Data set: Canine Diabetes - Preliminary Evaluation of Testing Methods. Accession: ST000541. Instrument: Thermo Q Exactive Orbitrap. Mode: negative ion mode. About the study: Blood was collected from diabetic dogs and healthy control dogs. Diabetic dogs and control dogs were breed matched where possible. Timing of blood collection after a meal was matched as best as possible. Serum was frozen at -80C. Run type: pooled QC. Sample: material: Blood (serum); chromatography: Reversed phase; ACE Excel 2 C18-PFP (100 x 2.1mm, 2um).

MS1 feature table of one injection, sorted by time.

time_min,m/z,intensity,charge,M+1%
3.98,88.899,1.5e5,-,-
3.99,89.075,1.3e5,-,-
4.03,88.965,2.4e5,-,-
4.03,117.019,3.8e4,-,-
4.05,89.075,1.4e5,-,-
4.05,88.899,9.7e4,-,-
4.05,89.077,9.8e4,-,-
4.05,352.931,6.2e4,-,-
4.05,330.923,5.4e4,-,-
4.06,424.920,6.7e4,-,-
4.06,180.999,4.5e4,-,-
4.07,270.994,3.3e4,-,-
4.07,92.007,1.7e5,-,-
4.11,92.007,1.6e5,-,-
4.12,255.822,4.1e4,-,-
4.13,89.075,1.1e5,-,-
4.13,89.010,2.4e5,-,-
4.13,88.899,1.1e5,-,-
4.15,88.901,8.5e4,-,-
4.15,144.978,4.3e4,-,-
4.16,344.880,6.7e4,-,-
4.16,89.077,5.1e4,-,-
4.19,162.988,4.8e4,-,-
4.21,88.899,8.0e4,-,-
4.21,244.929,3.8e4,-,-
4.22,88.965,2.3e5,-,-
4.23,256.901,3.6e4,-,-
4.24,152.959,4.2e4,-,-
4.25,203.983,4.1e4,-,-
4.26,310.932,3.8e4,-,-
4.26,88.966,2.4e5,-,-
4.29,92.007,1.7e5,-,-
4.34,246.970,6.5e4,-,-
4.35,202.969,7.1e4,-,-
4.35,92.007,1.7e5,-,-
4.36,88.966,2.5e5,-,-
4.36,89.075,1.6e5,-,-
4.37,88.899,1.3e5,-,-
4.37,219.949,3.4e4,-,-
4.38,100.988,1.6e5,-,-
4.38,89.010,2.4e5,-,-
4.38,164.836,4.8e4,-,-
4.38,216.930,1.6e5,-,-
4.38,88.901,8.9e4,-,-
4.39,302.898,4.1e4,-,-
4.42,88.901,5.7e4,-,-
4.42,312.895,4.8e4,-,-
4.46,231.978,5.6e4,-,-
4.47,88.966,2.3e5,-,-
4.47,307.929,9.8e4,-,-
4.47,117.019,3.7e4,-,-
4.53,89.075,1.4e5,-,-
4.53,88.899,1.4e5,-,-
4.53,138.965,5.9e4,-,-
4.55,89.076,1.4e5,-,-
4.55,88.901,1.1e5,-,-
4.55,111.973,4.5e4,-,-
4.57,186.965,2.2e5,-,-
4.59,88.965,2.5e5,-,-
4.59,204.980,1.3e5,-,-
4.60,231.932,3.3e4,-,-
4.61,88.899,1.3e5,-,-
4.61,89.075,1.6e5,-,-
4.62,89.010,2.0e5,-,-
4.67,89.075,1.7e5,-,-
4.67,231.895,3.4e4,-,-
4.67,256.901,3.3e4,-,-
4.68,88.899,1.3e5,-,-
4.69,100.988,1.5e5,-,-
4.72,89.075,1.2e5,-,-
4.72,89.076,1.1e5,-,-
4.73,100.988,1.4e5,-,-
4.73,240.911,1.0e5,-,-
4.73,88.901,8.0e4,-,-
4.73,117.019,3.6e4,-,-
4.74,100.988,1.6e5,-,-
4.75,89.011,2.0e5,-,-
4.76,440.885,3.5e4,-,-
4.76,268.953,6.9e4,-,-
4.76,524.864,3.3e4,-,-
4.77,120.002,3.6e4,-,-
4.77,92.007,1.8e5,-,-
4.78,530.880,4.4e4,-,-
4.79,88.899,1.2e5,-,-
4.79,89.075,1.7e5,-,-
4.80,88.901,9.8e4,-,-
4.80,89.077,8.6e4,-,-
4.84,229.963,3.4e4,-,-
4.87,308.931,3.8e4,-,-
4.88,196.941,3.3e4,-,-
4.90,334.921,1.3e5,-,-
4.91,89.075,1.9e5,-,-
4.91,88.899,1.7e5,-,-
4.91,88.901,1.9e5,-,-
4.91,232.974,1.7e5,-,-
4.94,418.903,2.3e5,-,-
4.96,310.932,3.3e4,-,-
4.97,89.010,2.5e5,-,-
4.98,88.901,9.1e4,-,-
4.99,88.899,7.2e4,-,-
